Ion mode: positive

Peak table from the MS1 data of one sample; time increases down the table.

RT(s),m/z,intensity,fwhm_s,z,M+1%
1026,614.564,5.3e1,4,-,-
1026,526.535,5.3e1,6,-,-
1026,569.589,4.1e1,7,-,-
1026,487.371,3.9e1,4,-,-
1026,537.515,3.9e1,29,-,-
1026,509.477,2.8e1,3,-,-
1026,477.420,1.7e1,6,-,-
1027,401.291,5.5e1,22,-,-
1027,643.588,5.4e1,9,-,-
1027,525.521,3.8e1,5,-,-
1027,570.474,3.8e1,5,-,-
1027,313.237,3.5e1,5,-,-
1027,406.332,3.3e1,3,-,-
1027,701.653,3.1e1,7,-,-
1027,612.544,3.0e1,5,-,-
1027,480.462,2.0e1,3,-,-
1027,265.964,1.9e1,6,-,-
1027,723.741,1.5e1,3,-,-
1027,533.478,3.7e1,4,-,-
1028,601.550,4.7e1,8,-,-
1028,663.663,4.0e1,8,-,-
1028,542.570,3.1e1,6,-,-
1028,368.393,2.6e1,4,-,-
1028,129.992,2.5e1,5,-,-
1028,735.739,1.5e1,3,-,-
1028,670.624,4.8e1,6,-,-
1028,698.664,3.6e1,8,-,-
1028,508.480,3.3e1,5,-,-
1028,720.717,2.8e1,5,-,-
1028,393.303,2.6e1,4,-,-
1028,726.675,2.3e1,5,-,-
1029,357.260,5.4e1,6,-,-
1029,522.505,5.3e1,9,-,-
1029,702.690,4.8e1,5,-,-
1029,625.646,3.7e1,4,-,-
1029,518.475,2.6e1,4,-,-
1029,731.512,1.4e1,3,-,-
1029,149.025,1.2e1,4,-,-
1029,692.699,4.9e1,2,-,-
1029,656.619,4.7e1,6,-,-
1029,102.131,3.4e1,5,-,-
1029,719.711,2.5e1,6,-,-
1029,158.967,1.8e1,4,-,-
1030,567.568,5.2e1,3,-,-
1030,681.478,3.6e1,8,-,-
1030,667.686,3.5e1,6,-,-
1030,657.601,3.2e1,7,-,-
1030,734.543,3.1e1,4,-,-
1030,415.300,2.4e1,5,-,-
1030,466.421,2.4e1,5,-,-
1030,647.635,5.5e1,7,-,-
1030,661.643,5.1e1,4,-,-
1030,611.630,3.5e1,8,-,-
1030,706.508,3.1e1,3,-,-
1030,733.548,2.8e1,4,-,-
1030,717.710,2.7e1,4,-,-
1031,574.529,5.5e1,23,-,-
1031,419.325,4.8e1,12,-,-
1031,560.525,4.4e1,3,-,-
1031,547.494,3.9e1,6,-,-
1031,791.552,1.6e1,7,-,-
1031,649.646,5.3e1,9,-,-
1031,645.614,5.3e1,9,-,-
1031,146.984,3.9e1,12,-,-
1031,569.481,2.5e1,7,-,-
1032,701.413,5.2e1,6,-,-
1032,339.354,4.8e1,3,-,-
1032,419.318,4.7e1,9,-,-
1032,587.531,3.8e1,4,-,-
1032,559.491,3.7e1,7,-,-
1032,700.681,3.4e1,4,-,-
1032,421.331,2.9e1,9,-,-
1032,102.091,2.8e1,18,-,-
1032,473.344,1.9e1,4,-,-
1032,359.246,1.4e1,3,-,-
1032,795.521,1.1e1,3,-,-
1032,704.682,5.4e1,6,-,-
1032,539.543,4.5e1,5,-,-
1032,730.708,3.6e1,8,-,-
1032,707.496,3.2e1,4,-,-
1032,557.465,2.2e1,3,-,-
1032,619.436,2.1e1,4,-,-
1033,649.636,5.0e1,3,-,-
1033,673.636,4.1e1,6,-,-
1033,532.483,3.6e1,7,-,-
1033,584.502,3.5e1,6,-,-
1033,719.689,3.1e1,4,-,-
1033,570.606,2.7e1,3,-,-
1033,555.449,2.3e1,3,-,-
1033,505.445,2.1e1,5,-,-
1034,399.318,5.5e1,8,-,-
1034,441.306,4.8e1,16,-,-
1034,413.273,4.6e1,14,-,-
1034,512.412,2.0e1,4,-,-
1034,331.211,1.6e1,7,-,-
1034,513.408,1.2e1,4,-,-
1034,614.556,4.8e1,8,-,-
1034,694.718,4.6e1,9,-,-
1034,615.556,4.5e1,13,-,-
1034,700.670,4.1e1,6,-,-
1034,508.487,4.1e1,6,-,-
1034,539.534,3.4e1,5,-,-
1034,543.465,2.6e1,4,-,-
1034,497.494,1.7e1,6,-,-
1034,410.364,1.5e1,5,-,-
1035,261.132,1.8e1,4,-,-
1035,745.589,1.6e1,5,-,-
1035,560.515,4.9e1,4,-,-
1035,406.339,3.1e1,3,-,-
1035,684.198,3.1e1,5,-,-
1035,528.552,3.0e1,7,-,-
1035,226.958,2.1e1,3,-,-
1036,686.656,5.2e1,5,-,-
1036,671.618,3.4e1,6,-,-
1036,385.292,3.3e1,4,-,-
1036,509.483,3.1e1,9,-,-
1036,273.165,2.5e1,4,-,-
1036,327.252,1.9e1,9,-,-
1036,453.418,1.4e1,6,-,-
1036,706.700,5.0e1,6,-,-
1036,567.556,5.0e1,6,-,-
1036,558.502,3.0e1,5,-,-
1036,490.445,1.8e1,4,-,-
1036,147.933,9.9e0,6,-,-
1037,443.335,5.5e1,14,-,-
1037,601.534,5.1e1,6,-,-
1037,637.640,4.8e1,3,-,-
1037,547.484,4.3e1,4,-,-
1037,597.629,3.5e1,8,-,-
1037,523.505,3.2e1,5,-,-
1037,516.435,1.7e1,7,-,-
1037,686.226,1.6e1,3,-,-
1037,635.634,5.2e1,6,-,-
1037,265.965,3.4e1,7,-,-
1037,559.499,3.2e1,8,-,-
1037,371.275,3.1e1,12,-,-
1037,313.237,2.8e1,3,-,-
1037,273.170,2.7e1,11,-,-
1037,517.448,2.5e1,7,-,-
1037,571.589,1.7e1,6,-,-
1038,429.316,3.1e1,4,-,-
1038,500.521,2.0e1,5,-,-
1038,380.342,1.6e1,8,-,-
1038,575.530,5.5e1,5,-,-
1038,551.524,5.1e1,3,-,-
1038,681.672,4.2e1,7,-,-
1038,569.585,3.8e1,7,-,-
1038,629.576,3.7e1,4,-,-
1038,585.512,3.4e1,7,-,-
1038,525.514,3.2e1,7,-,-
1038,158.963,1.7e1,4,-,-
1038,250.175,1.3e1,3,-,-
1039,627.568,4.3e1,5,-,-
1039,573.504,3.7e1,8,-,-
1039,599.520,3.7e1,8,-,-
1039,512.514,3.5e1,4,-,-
1039,613.537,3.3e1,5,-,-
1039,730.717,3.0e1,3,-,-
1039,758.724,2.6e1,5,-,-
1039,719.549,2.3e1,5,-,-
1039,450.388,1.6e1,6,-,-
1039,136.023,1.3e1,13,-,-
1039,633.610,5.5e1,16,-,-
1039,661.643,3.8e1,6,-,-
1039,521.481,3.0e1,3,-,-
1039,557.482,3.0e1,4,-,-
1040,704.705,4.9e1,6,-,-
1040,561.515,4.7e1,7,-,-
1040,534.504,4.6e1,19,-,-
1040,601.545,4.5e1,4,-,-
1040,698.649,3.7e1,6,-,-
1040,728.687,3.1e1,3,-,-
1040,408.365,2.4e1,7,-,-
1040,619.453,2.2e1,3,-,-
1040,657.598,3.9e1,9,-,-
1040,643.593,3.8e1,4,-,-
1040,313.242,3.3e1,7,-,-
1040,707.502,1.7e1,6,-,-
1041,688.678,5.1e1,4,-,-
1041,542.570,2.6e1,4,-,-
1041,530.467,2.4e1,6,-,-
1041,515.428,2.1e1,7,-,-
1041,124.087,1.6e1,6,-,-
1041,357.261,3.9e1,6,-,-
1041,535.499,3.8e1,10,-,-
1041,484.490,2.8e1,4,-,-
1041,497.480,2.1e1,6,-,-
1041,492.457,1.8e1,3,-,-
1041,499.515,1.1e1,4,-,-
1042,563.528,5.1e1,12,-,-
1042,385.295,3.4e1,11,-,-
1042,712.657,3.0e1,5,-,-
1042,468.436,2.6e1,3,-,-
1042,544.484,2.5e1,10,-,-
1042,719.699,2.4e1,3,-,-
1042,158.968,1.9e1,6,-,-
1042,147.933,1.1e1,5,-,-
1042,534.495,5.0e1,7,-,-
1042,685.631,3.0e1,3,-,-
1042,394.350,2.0e1,4,-,-
